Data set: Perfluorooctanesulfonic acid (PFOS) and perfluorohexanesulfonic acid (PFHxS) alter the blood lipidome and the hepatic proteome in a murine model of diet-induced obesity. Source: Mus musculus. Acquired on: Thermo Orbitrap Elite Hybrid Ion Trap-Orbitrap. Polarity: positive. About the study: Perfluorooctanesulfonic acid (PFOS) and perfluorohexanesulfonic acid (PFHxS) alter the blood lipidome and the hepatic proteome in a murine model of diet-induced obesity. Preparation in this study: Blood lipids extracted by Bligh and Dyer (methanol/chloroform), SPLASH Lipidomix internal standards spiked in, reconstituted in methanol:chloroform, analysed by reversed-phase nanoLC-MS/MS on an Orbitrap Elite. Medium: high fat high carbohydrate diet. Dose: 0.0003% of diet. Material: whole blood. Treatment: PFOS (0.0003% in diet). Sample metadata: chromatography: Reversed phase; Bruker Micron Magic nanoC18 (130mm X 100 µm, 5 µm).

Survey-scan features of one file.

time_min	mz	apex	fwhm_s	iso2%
8.47	1037.270	1.2e4	12	-
8.47	776.233	7.6e3	12	36
8.67	430.888	1.2e4	20	-
8.67	432.885	9.0e3	20	-
8.84	850.251	3.2e4	7	49
8.84	815.214	2.1e4	7	52
8.84	1037.270	9.7e3	12	-
8.84	1072.307	8.8e3	7	78
8.84	1039.269	8.3e3	9	-
8.84	776.232	7.6e3	7	48
9.19	850.251	3.5e4	6	55
9.19	815.214	2.3e4	4	54
9.19	1037.270	1.2e4	4	84
9.19	1072.307	1.1e4	9	-
9.26	430.888	8.2e3	12	86
9.59	838.838	8.9e3	523	-
9.63	430.914	1.1e4	302	-
9.63	651.866	8.3e3	351	-
9.68	787.841	9.7e3	374	-
10.22	696.846	9.3e3	286	-
10.22	566.888	8.5e3	287	-
10.24	702.863	8.2e3	342	-
11.37	430.888	1.0e4	7	-
15.96	393.297	7.6e3	38	-
16.81	430.888	8.0e3	9	-
17.30	430.888	1.3e4	17	81
18.95	430.888	1.5e4	6	79
19.24	430.888	1.2e4	7	87
20.10	430.888	1.2e4	6	-
20.33	476.307	1.4e4	13	-
20.33	459.280	1.2e4	13	-
20.38	481.262	1.8e4	9	-
20.46	430.888	1.5e4	10	79
20.87	560.328	1.4e4	12	-
20.87	565.283	1.1e4	12	-
20.92	543.301	1.2e4	12	-
21.07	520.333	3.1e4	13	-
21.07	525.288	2.7e4	13	-
21.07	503.306	2.0e4	13	-
21.46	355.085	1.4e4	109	-
21.48	815.214	1.0e4	9	63
21.56	604.354	1.9e4	13	4
21.56	609.309	1.3e4	11	5
21.58	587.327	2.0e4	13	8
21.61	430.914	9.8e3	36	-
21.67	564.359	2.1e4	11	-
21.67	547.332	1.9e4	11	-
21.72	569.314	9.1e3	14	-
21.84	414.270	9.3e3	78	-
22.05	815.214	3.2e4	9	55
22.15	648.380	4.2e4	11	6
22.15	631.353	2.6e4	11	6
22.15	653.335	2.2e4	11	6
22.19	446.121	1.4e5	103	-
22.19	462.147	6.5e4	63	-
22.19	393.297	2.9e4	49	-
22.19	464.143	1.2e4	98	-
22.27	608.385	2.6e4	11	6
22.27	591.358	1.7e4	11	6
22.30	613.340	1.0e4	11	8
22.32	355.070	2.6e5	60	16
22.35	430.089	6.8e4	86	-
22.35	485.043	9.1e3	56	-
22.40	430.888	1.7e4	15	81
22.40	428.891	7.7e3	13	-
22.46	463.146	1.7e4	63	-
22.46	357.062	9.0e3	13	-
22.71	692.406	2.8e4	18	-
22.71	675.380	1.3e4	18	-
22.71	697.361	1.2e4	20	-
22.79	652.411	2.0e4	14	-
22.79	635.385	1.2e4	13	-
23.13	736.432	1.2e4	10	8
23.44	647.158	1.1e4	12	-
23.94	815.214	2.4e4	7	54
24.00	501.291	7.6e3	18	-
24.29	523.304	1.2e4	15	-
24.29	531.817	8.8e3	15	-
24.62	545.317	2.0e4	16	-
24.62	556.308	7.7e3	14	-
24.67	553.830	1.3e4	17	-
24.90	567.330	3.0e4	17	-
24.90	575.843	2.0e4	17	-
24.95	578.321	9.5e3	17	-
25.19	589.343	3.3e4	16	-
25.19	597.856	2.1e4	14	-
25.19	600.334	1.1e4	16	-
25.43	611.356	3.5e4	18	-
25.43	619.869	2.5e4	18	-
25.43	622.347	1.1e4	18	-
25.43	630.860	7.7e3	11	-
25.45	815.214	4.6e4	9	53
25.45	850.251	1.4e4	24	-
25.45	1037.270	9.9e3	27	89
25.45	741.195	8.9e3	9	46
25.66	644.360	9.4e3	16	-
25.71	633.369	3.2e4	16	-
25.71	641.882	2.3e4	16	-
25.90	655.382	2.7e4	14	-
25.92	663.896	1.8e4	14	-
25.92	666.373	8.4e3	14	-
26.17	677.395	1.7e4	14	-
26.17	685.909	1.1e4	15	-
26.39	699.409	1.0e4	14	-
26.56	815.214	3.1e4	8	49
27.98	431.087	1.0e5	27	2
27.98	413.077	8.6e4	17	3
27.98	389.251	1.9e4	25	-
27.98	351.178	7.5e3	27	-
28.23	393.298	1.9e4	67	-
29.14	430.888	1.8e4	9	80
29.14	428.891	8.5e3	9	-
29.70	564.140	8.1e3	14	8
30.12	523.113	6.8e4	15	6
30.65	447.293	2.2e4	24	4
30.67	430.888	2.0e4	6	79
30.67	428.891	9.5e3	6	-
30.85	412.093	4.3e4	19	2
30.94	373.220	2.9e4	21	-
31.20	481.064	1.4e4	18	-
31.20	459.083	9.8e3	18	-
31.23	441.072	4.5e4	18	3
31.42	611.184	2.4e4	548	-
31.42	684.203	1.6e4	282	-
31.63	414.061	6.0e4	18	3
31.63	454.053	9.6e3	16	-
31.98	430.888	1.4e4	38	-
31.98	432.885	1.1e4	38	-
32.11	610.184	5.4e4	548	-
32.45	441.297	8.2e3	149	-
32.49	467.102	1.1e5	310	18
32.79	538.162	2.3e4	574	-
32.91	537.165	4.0e4	570	-
32.91	359.240	1.3e4	20	-
32.93	425.287	1.4e4	158	-
32.99	353.230	1.1e4	16	-
33.04	505.334	1.6e4	18	-
33.07	440.088	1.1e4	14	-
33.18	351.178	1.4e4	114	-
33.22	357.072	1.5e4	113	-
33.26	536.165	1.1e5	574	-
33.37	414.269	1.5e4	158	-
33.39	393.298	5.0e4	117	-
33.54	383.080	7.7e3	16	-
33.60	431.261	2.4e4	17	-
33.66	493.178	1.3e4	10	-
33.66	394.301	9.8e3	126	-
33.82	351.215	8.8e3	121	-
33.82	455.225	8.1e3	10	-
33.84	491.050	2.0e4	47	-
33.88	415.052	1.2e5	48	11
33.88	357.050	1.5e4	44	-
33.91	352.267	1.9e4	97	-
33.95	501.110	4.2e4	10	-
33.95	485.144	1.3e4	10	-
34.00	509.172	8.4e3	13	-
34.05	376.202	8.2e3	21	-
34.12	374.113	1.7e4	16	-
34.20	393.014	6.6e4	66	-
34.26	463.131	3.5e5	18	19
34.26	501.077	2.0e5	18	13
34.26	359.028	1.7e5	117	17
34.26	373.098	7.5e4	29	11
34.26	353.040	4.2e4	54	-
34.26	481.141	4.1e4	21	15
34.26	473.036	3.9e4	18	15
34.26	427.059	2.4e4	18	-
34.26	565.092	2.1e4	18	19
34.26	535.060	1.6e4	21	18
34.26	519.087	1.5e4	18	20
34.26	633.079	1.4e4	24	22
34.26	353.100	1.1e4	14	-
34.26	369.012	1.0e4	35	-
34.26	517.049	8.0e3	18	-
34.31	371.240	1.8e4	14	-
34.35	531.129	2.0e4	19	-
34.35	365.170	1.3e4	11	-
34.43	353.230	1.2e4	16	-
34.50	850.250	7.9e4	91	53
34.50	610.183	2.2e4	74	-
34.50	370.314	1.3e4	79	-
34.50	776.231	1.1e4	67	40
34.50	702.212	8.1e3	70	34
34.58	854.246	8.9e3	91	-
34.62	467.032	7.9e3	156	16
34.72	504.118	2.7e4	15	-
34.72	361.267	1.1e4	105	-
34.90	393.086	2.0e4	34	-
34.95	471.130	7.6e3	34	-
35.01	536.165	1.0e5	89	20
35.08	853.248	2.0e4	91	-
35.40	533.097	3.3e4	13	-
35.40	554.175	1.3e4	181	-
35.40	551.107	1.1e4	13	-
35.47	427.194	9.6e3	9	-
35.55	855.205	4.7e4	78	53
35.60	384.098	1.2e4	13	-
35.67	359.102	1.1e4	13	-
35.72	353.231	1.0e4	13	-
35.96	395.259	1.4e4	259	-
35.96	397.275	8.8e3	234	-
36.08	376.260	8.8e5	14	-
36.08	398.242	4.4e5	14	-
36.13	742.194	8.0e3	162	-
36.19	350.988	3.2e4	13	23
36.19	628.193	1.0e4	185	-
36.24	758.221	6.9e4	111	41
36.24	381.101	1.4e4	46	12
36.27	1073.306	7.9e3	151	59
36.27	565.069	7.6e3	96	-
36.30	399.021	1.3e4	14	-
36.43	1072.306	8.1e3	156	-
36.46	741.194	1.2e4	168	-
36.53	431.069	9.9e3	66	-
36.59	489.070	3.1e4	58	15
36.62	409.176	1.7e5	12	-
36.62	387.194	1.2e5	12	-
36.62	582.911	1.9e4	12	-
36.62	584.908	1.3e4	8	-
36.72	506.360	6.9e4	127	-
36.81	437.194	9.1e4	11	-
36.81	415.211	2.0e4	11	-
36.86	413.074	2.9e5	54	14
36.86	387.272	1.1e4	14	-
37.14	539.209	5.3e4	9	-
37.14	534.253	8.7e3	9	-
37.20	359.240	2.0e5	12	-
37.23	427.118	1.4e4	16	-
37.23	399.123	1.1e4	14	-
37.52	389.112	7.0e4	30	13
37.54	593.156	1.6e4	19	29
37.57	415.069	7.7e3	15	-
37.84	536.165	1.3e5	63	18
37.91	524.371	1.3e5	186	3
37.91	546.352	1.4e4	193	-
38.04	352.340	5.8e4	84	2
38.04	430.888	2.7e4	16	-
38.04	432.885	2.1e4	16	-
38.21	563.089	1.6e4	58	21
38.21	505.087	7.8e3	66	-
38.32	397.042	1.2e4	51	-
38.61	487.093	1.1e5	47	14
39.21	421.232	8.0e3	11	-
39.50	427.068	2.5e4	12	-
39.50	563.090	1.2e4	18	-
39.57	411.094	1.4e7	12	24
39.57	355.070	1.3e7	16	23
39.57	389.112	5.3e5	12	15
39.57	373.099	3.6e5	21	4
39.57	415.087	1.0e5	12	-
39.57	359.063	1.0e5	16	3
39.57	381.280	4.5e4	37	-
39.57	487.093	4.3e4	21	19
39.57	374.097	4.1e4	21	-
39.57	396.068	2.8e4	12	-
39.57	395.121	1.4e4	12	-
39.57	379.264	1.1e4	45	-
39.65	536.165	9.4e5	44	-
39.65	559.131	6.3e5	41	20
39.65	524.370	1.5e5	41	-
39.65	734.568	5.7e4	41	8
39.65	539.163	5.0e4	44	-
39.65	542.120	4.5e4	44	-
39.65	554.175	4.3e4	17	27
39.65	549.021	3.8e4	48	28
39.65	543.117	2.6e4	44	-
39.65	476.003	2.3e4	56	-
39.65	369.351	2.2e4	44	-
39.65	637.107	1.7e4	45	24
39.65	365.284	1.6e4	44	-
39.65	401.342	1.5e4	48	-
39.65	540.159	1.3e4	17	-
39.65	703.572	1.3e4	41	-
39.65	635.127	1.2e4	41	30
39.65	546.351	1.2e4	41	-
39.65	496.340	9.9e3	45	-
39.65	780.549	9.8e3	45	-
39.65	383.295	9.1e3	48	-
39.65	610.182	8.8e3	41	-
39.65	367.300	8.3e3	44	-
39.65	806.567	8.0e3	45	-
39.65	762.596	7.9e3	44	-
39.91	416.037	4.8e5	175	-
39.91	489.055	1.8e5	48	-
39.91	475.003	7.2e4	56	-
39.91	477.000	1.4e4	48	-
39.91	441.297	1.3e4	44	-
39.91	471.060	1.1e4	41	19
39.91	369.122	1.1e4	48	-
39.91	534.969	8.5e3	48	35
40.06	815.212	1.1e6	17	66
40.06	758.220	5.6e5	24	48
40.06	850.249	5.5e5	17	62
40.06	741.194	4.4e5	17	45
40.06	1037.267	4.0e5	17	94
40.06	855.204	3.9e5	21	56
40.06	577.125	1.8e5	17	23
40.06	963.248	1.6e5	17	-
40.06	964.249	1.6e5	17	44
40.06	799.181	1.6e5	17	56
40.06	541.120	1.6e5	44	-
40.06	889.230	1.5e5	17	64
40.06	633.149	1.2e5	45	27
40.06	1072.304	1.1e5	17	76
40.06	725.162	1.1e5	17	44
40.06	758.568	9.6e4	45	-
40.06	561.110	7.4e4	35	21
40.06	760.584	6.8e4	41	-
40.06	707.167	6.7e4	21	35
40.06	463.130	6.6e4	27	16
40.06	1077.259	5.9e4	17	81
40.06	1111.286	5.9e4	17	-
40.06	776.230	5.9e4	17	42
40.06	563.073	5.4e4	48	26
40.06	781.185	5.3e4	17	38
40.06	702.211	5.0e4	17	32
40.06	924.267	5.0e4	17	69
40.06	763.174	4.5e4	24	42
40.06	998.285	4.4e4	17	59
40.06	628.193	4.1e4	41	30
40.06	593.156	3.9e4	17	28
40.06	1185.304	3.6e4	17	-
40.06	521.117	3.4e4	17	23
40.06	834.217	3.2e4	17	41
40.06	929.222	3.1e4	17	69
40.06	667.174	3.0e4	17	36
40.06	447.099	2.8e4	17	16
40.06	651.143	2.8e4	17	41
40.06	1003.240	2.6e4	17	90
40.06	1259.323	2.4e4	17	-
40.06	908.235	2.2e4	17	54
40.06	418.995	2.1e4	27	19
40.06	786.599	2.1e4	41	-
40.06	1021.236	2.0e4	17	77
40.06	579.104	2.0e4	41	32
40.06	788.614	1.9e4	44	17
40.06	595.134	1.8e4	17	26
40.06	637.091	1.7e4	24	35
40.06	1147.323	1.6e4	17	51
40.06	873.199	1.5e4	24	-
40.06	784.583	1.5e4	48	-
40.06	874.199	1.4e4	17	-
40.06	653.123	1.4e4	17	38
40.06	810.598	1.3e4	41	-
40.06	947.218	1.3e4	17	70
40.06	623.039	1.2e4	44	-
40.06	839.172	1.2e4	17	-
40.06	1146.323	1.1e4	24	-
40.06	840.172	1.1e4	21	-
40.06	1220.341	9.7e3	17	85
40.06	669.154	9.7e3	21	-
40.06	544.117	8.3e3	44	-
40.06	565.053	8.1e3	24	-
40.06	1151.277	8.0e3	17	-
40.06	783.165	7.9e3	24	60
40.06	794.567	7.7e3	45	-
40.06	480.157	7.5e3	41	-
40.12	503.107	2.2e6	27	33
40.12	445.120	9.7e5	27	20
40.12	519.138	6.2e5	27	21
40.12	352.340	4.9e5	38	1
40.12	537.165	4.3e5	44	-
40.12	538.162	2.3e5	27	-
40.12	491.052	3.2e4	48	9
40.12	507.101	2.9e4	27	-
40.12	505.088	1.8e4	48	23
40.12	434.082	8.9e3	48	-
40.12	607.618	8.4e3	38	-
40.99	463.130	7.5e4	23	13
40.99	383.141	3.8e4	14	-
41.18	485.113	2.8e6	24	27
41.18	431.087	1.5e6	26	1
41.18	445.120	1.2e6	24	22
41.18	359.028	3.3e5	32	-
41.18	373.098	3.2e5	26	-
41.18	417.034	2.8e5	182	5
41.18	889.231	9.1e4	32	67
41.18	360.027	5.1e4	32	-
41.18	361.024	4.0e4	32	-
41.18	374.097	3.6e4	24	-
41.18	489.105	2.7e4	24	-
41.18	375.095	1.2e4	26	-
41.18	449.113	9.0e3	24	-
41.30	1186.306	4.7e4	15	-
41.30	725.162	4.3e4	29	42
41.30	1072.305	4.0e4	15	-
41.30	367.992	4.0e4	17	11
41.30	799.180	3.2e4	18	58
41.30	1259.324	2.9e4	15	-
41.30	1077.260	2.8e4	20	86
41.30	1021.237	2.2e4	15	80
41.30	1075.304	2.1e4	15	23
41.30	998.286	1.5e4	15	-
41.30	947.218	1.2e4	15	78
41.30	1003.242	1.2e4	18	-
41.30	873.199	1.1e4	29	49
41.30	595.135	9.3e3	17	24
41.30	1005.241	8.2e3	18	-
41.30	1147.325	7.6e3	15	-
41.76	637.304	1.8e4	14	-
